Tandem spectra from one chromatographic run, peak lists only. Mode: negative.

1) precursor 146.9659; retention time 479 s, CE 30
61.9883 (1.00)

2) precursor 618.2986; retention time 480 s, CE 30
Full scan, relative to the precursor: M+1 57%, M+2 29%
59.0138 (0.02);
61.9883 (1.00);
226.9865 (0.05);
227.9875 (0.04);
228.9835 (0.04);
466.2527 (0.03);
467.2521 (0.03)

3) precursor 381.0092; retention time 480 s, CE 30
59.0138 (0.16);
61.9883 (0.53);
174.9921 (0.11);
217.0028 (1.00);
218.0058 (0.08);
283.2638 (0.25);
284.2680 (0.07);
297.1536 (0.04);
299.2608 (0.03)

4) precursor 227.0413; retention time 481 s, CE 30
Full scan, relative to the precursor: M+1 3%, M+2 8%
59.0138 (1.00);
60.0171 (0.02);
167.0200 (0.03)

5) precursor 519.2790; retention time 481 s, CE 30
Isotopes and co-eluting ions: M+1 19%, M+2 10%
59.0137 (0.03);
61.9883 (0.05);
68.9957 (0.37);
112.9855 (1.00);
154.9472 (0.05)

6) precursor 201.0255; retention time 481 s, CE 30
59.0138 (1.00);
60.0172 (0.02);
125.0970 (0.03);
157.0356 (0.07);
159.0147 (0.05);
174.9921 (0.04);
199.1704 (0.08);
201.0255 (0.19)

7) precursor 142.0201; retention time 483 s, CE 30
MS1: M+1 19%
59.0138 (1.00);
60.0171 (0.03)

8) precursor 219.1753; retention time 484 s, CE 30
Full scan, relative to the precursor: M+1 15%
59.0138 (0.38);
60.0171 (0.04);
61.9884 (0.02);
132.9816 (0.01);
174.9922 (0.12);
175.9957 (0.04);
178.9848 (0.02);
217.0029 (0.06);
219.1752 (1.00)

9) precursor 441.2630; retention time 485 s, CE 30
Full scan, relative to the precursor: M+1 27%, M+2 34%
59.0136 (0.36);
61.9883 (1.00);
91.9161 (0.47);
103.9145 (0.19);
151.0422 (0.18);
174.8702 (0.17);
217.0030 (0.32);
263.3112 (0.21);
337.2896 (0.21)

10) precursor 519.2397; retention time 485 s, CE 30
61.9883 (0.03);
68.9957 (0.37);
112.9856 (1.00);
154.9473 (0.05)

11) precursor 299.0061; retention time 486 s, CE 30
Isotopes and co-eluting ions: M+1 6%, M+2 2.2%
59.0138 (0.71);
174.9923 (0.26);
217.0028 (1.00);
218.0062 (0.08);
239.0594 (0.02);
297.1528 (0.10);
297.2431 (0.06);
297.2794 (0.04)

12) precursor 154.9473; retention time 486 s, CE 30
59.0138 (1.00);
60.0172 (0.03);
73.0294 (0.03);
94.9805 (0.03);
95.0501 (0.03);
113.0608 (0.04);
154.9472 (0.59)

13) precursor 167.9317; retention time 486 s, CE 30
61.9883 (0.72);
76.9700 (0.11);
82.9541 (1.00);
84.9511 (0.09);
94.9807 (0.05);
125.0971 (0.09);
149.0094 (0.10);
150.9886 (0.06);
153.0066 (0.04);
166.0508 (0.04);
167.9317 (0.03)

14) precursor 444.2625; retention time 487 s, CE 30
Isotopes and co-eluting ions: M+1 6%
59.0138 (1.00);
61.9882 (0.45);
91.9175 (0.34);
193.0245 (0.14);
217.0035 (0.15);
262.0631 (0.15);
319.9805 (0.13);
442.3055 (0.14)

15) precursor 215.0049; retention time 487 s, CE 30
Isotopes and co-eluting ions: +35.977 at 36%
59.0138 (1.00);
125.0964 (0.02);
132.9817 (0.02);
154.9472 (0.26);
172.9570 (0.03);
174.9923 (0.51);
196.9937 (0.03);
213.1861 (0.03);
215.0089 (0.06)

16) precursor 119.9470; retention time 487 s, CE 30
59.0138 (0.15);
61.9883 (1.00);
93.0345 (0.06);
118.0410 (0.03);
119.9469 (0.03)

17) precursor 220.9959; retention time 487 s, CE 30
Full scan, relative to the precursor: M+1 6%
59.0138 (0.22);
61.9883 (0.03);
141.0169 (0.04);
178.9853 (0.05);
219.1752 (1.00);
220.9955 (0.04)

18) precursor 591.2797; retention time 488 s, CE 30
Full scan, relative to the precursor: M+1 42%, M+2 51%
59.0137 (0.15);
61.9883 (0.73);
68.9957 (0.36);
82.9544 (0.04);
97.0660 (0.04);
112.9856 (1.00);
185.0277 (0.10);
185.0820 (0.04);
226.9869 (0.15);
464.5359 (0.04);
465.2552 (0.06);
466.2532 (0.05);
555.3013 (0.08);
556.3046 (0.04)

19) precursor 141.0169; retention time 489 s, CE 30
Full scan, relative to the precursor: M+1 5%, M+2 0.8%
59.0138 (1.00);
60.0172 (0.03)

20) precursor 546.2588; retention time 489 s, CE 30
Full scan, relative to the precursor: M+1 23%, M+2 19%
59.0138 (0.05);
61.9883 (1.00);
141.0169 (0.05);
154.9473 (0.05);
155.9466 (0.02);
156.9434 (0.02)

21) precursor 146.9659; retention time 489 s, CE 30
61.9883 (1.00)

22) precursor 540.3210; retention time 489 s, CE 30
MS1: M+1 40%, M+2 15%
59.0138 (0.30);
61.9883 (1.00);
389.2535 (0.05);
390.2571 (0.02);
478.3268 (0.03);
479.3260 (0.03)

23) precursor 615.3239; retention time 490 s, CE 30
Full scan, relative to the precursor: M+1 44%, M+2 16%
59.0139 (0.05);
61.9883 (0.10);
208.9764 (0.12);
210.9553 (0.06);
226.9867 (1.00);
227.9870 (0.17);
228.9848 (0.04);
244.9972 (0.05);
465.2528 (0.51);
466.2548 (0.20);
467.2513 (0.04);
539.2729 (0.03);
555.3028 (0.25);
556.3046 (0.14)

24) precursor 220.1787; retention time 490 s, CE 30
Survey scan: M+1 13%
59.0138 (0.60);
60.0170 (0.04);
61.0181 (0.06);
61.9883 (0.10);
174.9926 (0.03);
175.9958 (0.03);
176.9875 (0.03);
178.9851 (0.17);
220.1787 (1.00)

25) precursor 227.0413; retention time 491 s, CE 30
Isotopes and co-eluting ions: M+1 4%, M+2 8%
59.0138 (1.00);
60.0172 (0.02);
167.0202 (0.04)

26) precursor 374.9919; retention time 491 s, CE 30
59.0138 (0.46);
61.9882 (0.13);
87.0087 (0.02);
174.9922 (0.21);
217.0028 (1.00);
218.0066 (0.10);
226.9873 (0.06);
254.9072 (0.02);
274.8804 (0.14);
292.8910 (0.07);
314.8730 (0.18);
315.8737 (0.04);
332.8833 (0.04);
374.9919 (0.04)

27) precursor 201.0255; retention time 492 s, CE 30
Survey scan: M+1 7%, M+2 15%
59.0138 (1.00);
60.0171 (0.02);
125.0972 (0.02);
157.0356 (0.08);
159.0146 (0.06);
174.9925 (0.04);
199.1702 (0.07);
201.0254 (0.19)

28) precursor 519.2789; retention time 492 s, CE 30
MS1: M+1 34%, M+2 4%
61.9883 (0.02);
68.9957 (0.36);
112.9855 (1.00);
154.9473 (0.04)

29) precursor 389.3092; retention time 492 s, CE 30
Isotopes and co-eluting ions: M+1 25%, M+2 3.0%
59.0138 (1.00);
60.0171 (0.02)

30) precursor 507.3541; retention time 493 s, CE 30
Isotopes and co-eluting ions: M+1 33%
59.0138 (1.00);
61.9883 (0.07);
405.2863 (0.09);
406.2878 (0.04);
447.3333 (0.08);
448.3373 (0.03)

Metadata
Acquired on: Thermo Q Exactive Orbitrap
Run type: blank
Data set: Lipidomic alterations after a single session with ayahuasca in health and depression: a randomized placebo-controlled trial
